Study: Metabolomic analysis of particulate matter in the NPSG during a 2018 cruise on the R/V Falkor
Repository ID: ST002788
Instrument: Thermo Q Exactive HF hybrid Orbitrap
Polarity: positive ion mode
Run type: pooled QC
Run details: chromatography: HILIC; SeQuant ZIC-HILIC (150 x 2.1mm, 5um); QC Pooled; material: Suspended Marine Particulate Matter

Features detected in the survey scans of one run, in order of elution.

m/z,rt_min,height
192.102,9.60,5.1e4
163.012,9.60,4.9e4
225.123,9.60,4.5e4
218.139,9.61,1.8e5
220.118,9.61,1.8e5
95.061,9.61,1.1e5
232.118,9.61,6.9e4
234.097,9.61,6.8e4
214.108,9.61,5.5e4
192.087,9.61,5.3e4
139.972,9.61,5.3e4
179.054,9.61,5.0e4
96.045,9.61,4.4e4
156.077,9.63,2.4e5
129.066,9.63,7.4e4
151.035,9.63,7.3e4
294.155,9.63,5.7e4
201.039,9.64,1.7e5
271.008,9.64,1.0e5
308.991,9.64,7.1e4
292.139,9.64,7.0e4
168.025,9.64,6.2e4
498.951,9.64,5.7e4
454.961,9.64,5.5e4
438.998,9.64,5.0e4
187.144,9.64,4.7e4
140.067,9.64,4.6e4
418.243,9.64,4.3e4
227.284,9.64,4.2e4
241.019,9.66,2.7e5
110.072,9.66,1.8e5
200.042,9.66,1.4e5
396.970,9.66,1.1e5
437.997,9.66,9.4e4
203.092,9.66,7.0e4
439.995,9.66,5.1e4
195.069,9.66,4.3e4
207.138,9.66,3.5e4
165.051,9.67,2.0e5
135.081,9.67,9.3e4
154.123,9.67,5.0e4
224.128,9.67,4.9e4
275.149,9.67,3.8e4
157.170,9.67,3.6e4
227.018,9.69,2.0e5
226.021,9.69,1.9e5
230.139,9.69,9.4e4
257.102,9.69,6.2e4
119.090,9.69,4.9e4
264.181,9.69,3.5e4
230.045,9.70,1.3e5
148.106,9.70,1.1e5
138.055,9.70,4.6e4
113.096,9.72,5.2e4
279.002,9.72,4.9e4
151.087,9.73,7.8e4
318.112,9.73,4.9e4
352.980,9.75,7.4e4
143.011,9.75,6.0e4
198.149,9.75,5.5e4
117.091,9.75,4.5e4
89.060,9.75,4.0e4
130.047,9.76,1.5e5
288.181,9.76,1.1e5
165.064,9.76,1.1e5
153.074,9.76,7.9e4
250.111,9.76,7.9e4
210.113,9.76,7.8e4
229.107,9.76,7.4e4
168.102,9.76,7.0e4
261.134,9.76,6.0e4
316.176,9.76,5.3e4
97.040,9.76,5.0e4
236.149,9.76,4.6e4
166.071,9.78,1.5e5
153.055,9.78,1.4e5
120.066,9.78,1.4e5
210.160,9.78,8.8e4
149.096,9.78,8.7e4
140.047,9.78,6.9e4
108.081,9.78,4.3e4
146.092,9.79,2.3e5
322.186,9.79,1.5e5
151.075,9.79,8.7e4
436.254,9.79,5.9e4
107.050,9.79,5.4e4
225.123,9.79,5.3e4
313.143,9.79,5.1e4
338.217,9.79,5.0e4
501.914,9.79,4.9e4
159.117,9.79,3.5e4
142.002,9.81,1.3e5
320.207,9.81,1.3e5
95.050,9.81,8.7e4
174.113,9.81,8.6e4
297.170,9.81,6.8e4
216.006,9.81,6.0e4
175.112,9.81,5.4e4
207.102,9.81,5.1e4
106.066,9.81,4.1e4
119.086,9.82,1.3e5
228.123,9.82,7.9e4
125.020,9.82,7.6e4
192.069,9.82,6.7e4
299.149,9.82,6.1e4
232.191,9.82,5.4e4
166.098,9.82,4.8e4
228.160,9.82,4.3e4
246.170,9.84,1.1e5
172.097,9.84,6.5e4
157.980,9.84,5.4e4
241.155,9.86,6.4e4
165.114,9.86,5.9e4
191.107,9.86,5.8e4
173.117,9.86,5.2e4
318.155,9.86,5.0e4
226.108,9.86,5.0e4
332.170,9.86,4.7e4
248.113,9.86,4.5e4
151.123,9.87,7.6e4
140.082,9.87,4.8e4
170.118,9.89,1.5e5
210.072,9.89,1.4e5
169.134,9.89,9.4e4
95.050,9.89,9.1e4
143.070,9.89,6.8e4
225.149,9.89,6.3e4
188.092,9.89,6.0e4
153.127,9.89,5.1e4
214.144,9.89,4.8e4
96.089,9.89,4.7e4
327.180,9.89,4.7e4
251.164,9.89,4.2e4
179.107,9.90,2.2e5
239.139,9.90,2.1e5
248.149,9.90,2.0e5
155.070,9.90,1.7e5
157.086,9.90,1.5e5
202.108,9.90,1.4e5
101.071,9.90,1.4e5
186.113,9.90,1.0e5
244.155,9.90,9.3e4
291.069,9.90,7.6e4
94.066,9.90,7.1e4
133.101,9.90,6.9e4
274.274,9.90,6.2e4
148.074,9.90,6.0e4
316.212,9.90,5.7e4
374.217,9.90,5.5e4
360.202,9.90,5.1e4
360.238,9.90,4.9e4
143.107,9.90,4.8e4
71.050,9.90,4.4e4
273.170,9.90,4.3e4
221.117,9.90,4.2e4
83.086,9.90,3.9e4
153.102,9.90,3.8e4
127.076,9.92,2.1e5
234.134,9.92,2.0e5
165.091,9.92,1.8e5
332.083,9.92,1.6e5
107.086,9.92,1.5e5
304.175,9.92,1.4e5
151.112,9.92,1.2e5
264.144,9.92,1.1e5
324.202,9.92,1.1e5
171.076,9.92,9.8e4
121.065,9.92,8.1e4
151.148,9.92,7.8e4
98.069,9.92,6.7e4
231.123,9.92,5.9e4
394.244,9.92,5.4e4
294.191,9.92,5.4e4
390.212,9.92,5.2e4
241.004,9.92,5.0e4
227.091,9.92,4.9e4
335.189,9.92,4.9e4
118.123,9.92,4.1e4
122.689,9.92,4.0e4
336.202,9.93,2.5e5
278.160,9.93,2.2e5
376.233,9.93,9.8e4
85.029,9.93,9.2e4
290.196,9.93,6.6e4
179.143,9.93,5.9e4
234.097,9.93,5.7e4
287.149,9.93,5.4e4
102.055,9.93,5.4e4
185.154,9.93,4.4e4
244.118,9.93,4.2e4
87.056,9.93,3.7e4
266.160,9.95,6.7e4
295.191,9.95,4.4e4
126.035,9.95,4.2e4
95.546,9.96,4.7e4
161.133,9.96,4.6e4
334.222,9.98,5.2e4
310.310,9.98,4.5e4
207.138,9.98,4.2e4
117.091,9.98,3.8e4
352.233,9.98,3.7e4
282.119,9.99,1.9e5
81.071,9.99,1.1e5
149.060,9.99,5.2e4
299.185,9.99,4.5e4
269.035,9.99,4.3e4
204.123,10.01,2.6e5
133.061,10.01,1.3e5
251.128,10.01,5.5e4
113.060,10.02,2.7e5
93.070,10.02,1.3e5
366.212,10.02,6.6e4
89.042,10.02,6.5e4
354.939,10.02,4.0e4
117.103,10.02,3.6e4
195.138,10.04,1.7e5
308.171,10.04,1.2e5
127.039,10.04,7.9e4
365.106,10.04,7.4e4
151.070,10.04,7.3e4
102.046,10.04,7.1e4
368.228,10.04,7.0e4
143.011,10.04,5.2e4
192.102,10.04,4.9e4
113.071,10.04,4.1e4
247.166,10.04,4.0e4
172.133,10.04,3.3e4
371.187,10.05,1.2e5
97.040,10.07,4.0e4
135.044,10.07,3.9e4
377.133,10.08,2.1e5
216.123,10.08,1.7e5
377.146,10.08,1.3e5
364.197,10.08,8.2e4
320.170,10.08,7.9e4
285.030,10.08,7.8e4
133.061,10.08,7.8e4
337.153,10.08,6.9e4
406.244,10.08,5.5e4
122.547,10.08,5.1e4
373.094,10.08,4.5e4
136.076,10.08,4.0e4
438.270,10.08,3.8e4
331.175,10.08,3.8e4
290.160,10.10,2.1e5
213.112,10.10,1.3e5
217.107,10.10,1.2e5
246.134,10.10,7.9e4
145.050,10.10,7.4e4
306.155,10.10,7.2e4
408.223,10.10,6.8e4
83.018,10.10,6.5e4
97.029,10.10,6.0e4
410.238,10.10,5.0e4
172.116,10.10,4.5e4
422.238,10.10,4.5e4
88.051,10.10,3.6e4
91.055,10.11,2.4e5
125.060,10.13,2.1e5
306.191,10.13,1.4e5
229.144,10.13,1.3e5
378.212,10.13,1.3e5
365.093,10.13,9.6e4
341.196,10.13,6.4e4
361.154,10.13,6.2e4
285.133,10.13,5.2e4
139.087,10.13,4.6e4
334.186,10.14,2.6e5
101.060,10.14,2.3e5
318.191,10.14,2.0e5
181.122,10.14,2.0e5
139.112,10.14,1.7e5
292.175,10.14,1.7e5
124.084,10.14,1.7e5
111.044,10.14,1.5e5
276.144,10.14,1.4e5
392.228,10.14,1.2e5
350.217,10.14,1.0e5
189.076,10.14,8.3e4
352.197,10.14,7.4e4
350.181,10.14,6.8e4
346.223,10.14,6.7e4
137.060,10.14,6.3e4
310.186,10.14,5.8e4
313.164,10.14,5.7e4
327.181,10.14,5.3e4
243.159,10.14,4.7e4
450.270,10.14,4.5e4
105.954,10.14,4.1e4
137.133,10.14,4.1e4
214.108,10.14,4.0e4
144.052,10.14,3.4e4
63.064,10.16,2.0e5
171.065,10.16,1.7e5
167.068,10.16,1.5e5
380.228,10.16,1.4e5
362.217,10.16,1.3e5
257.139,10.16,9.7e4
143.055,10.16,7.2e4
163.075,10.16,6.9e4
178.123,10.16,6.8e4
242.139,10.16,6.6e4
382.244,10.16,6.3e4
253.180,10.16,5.0e4
397.972,10.16,4.9e4
223.987,10.16,4.7e4
354.939,10.16,4.7e4
236.113,10.16,3.7e4
193.122,10.17,1.5e5
138.028,10.17,9.4e4
302.160,10.17,7.8e4
207.073,10.17,6.2e4
248.095,10.17,5.6e4
153.128,10.17,5.5e4
129.091,10.19,8.7e4
332.207,10.19,7.8e4
315.180,10.19,6.5e4
272.149,10.19,6.2e4
337.205,10.19,4.1e4
86.061,10.21,2.0e5
87.045,10.21,1.2e5
418.244,10.21,4.8e4
89.060,10.22,4.1e4
498.950,10.22,3.9e4
166.086,10.24,8.0e4
280.176,10.24,5.7e4
259.118,10.24,5.0e4
228.160,10.25,5.1e4
274.129,10.25,3.9e4
141.091,10.28,2.7e5
155.107,10.28,2.7e5
89.072,10.28,2.5e5
99.056,10.28,2.4e5
197.117,10.28,2.3e5
201.112,10.28,2.3e5
126.066,10.28,2.0e5
113.108,10.28,2.0e5
127.087,10.28,1.9e5
194.118,10.28,1.9e5
262.165,10.28,1.9e5
116.107,10.28,1.8e5
106.087,10.28,1.7e5
185.081,10.28,1.7e5
115.087,10.28,1.7e5
243.123,10.28,1.6e5
140.082,10.28,1.6e5
146.081,10.28,1.6e5
131.118,10.28,1.5e5
241.144,10.28,1.5e5
181.170,10.28,1.5e5
215.164,10.28,1.5e5
195.102,10.28,1.4e5
113.071,10.28,1.4e5
185.117,10.28,1.4e5
187.097,10.28,1.4e5
274.165,10.28,1.3e5
260.150,10.28,1.3e5
167.071,10.28,1.3e5
212.128,10.28,1.3e5
184.170,10.28,1.3e5
180.102,10.28,1.1e5
199.133,10.28,1.0e5
160.097,10.28,9.9e4
117.103,10.28,9.5e4
125.108,10.28,9.2e4
158.154,10.28,9.1e4
258.134,10.28,8.9e4
269.175,10.28,8.9e4
109.076,10.28,8.8e4
165.114,10.28,8.6e4
130.159,10.28,8.6e4
302.196,10.28,8.4e4
90.092,10.28,8.3e4
122.072,10.28,7.8e4
239.164,10.28,7.1e4
241.004,10.28,6.9e4
266.223,10.28,6.8e4
112.051,10.28,6.7e4
128.071,10.28,6.6e4
325.202,10.28,6.5e4
247.167,10.28,6.3e4
165.128,10.28,6.0e4
196.097,10.28,5.6e4
251.164,10.28,5.5e4
236.149,10.28,5.5e4
244.191,10.28,5.3e4
227.212,10.28,5.1e4
187.144,10.28,4.9e4
228.131,10.28,4.8e4
244.118,10.28,4.7e4
277.199,10.28,4.6e4
100.113,10.28,4.5e4
83.038,10.30,4.9e4
308.991,10.30,4.7e4
332.170,10.30,4.5e4
93.041,10.30,3.5e4
376.197,10.31,4.0e4
285.133,10.31,3.9e4
157.170,10.33,6.6e4
119.069,10.33,5.2e4
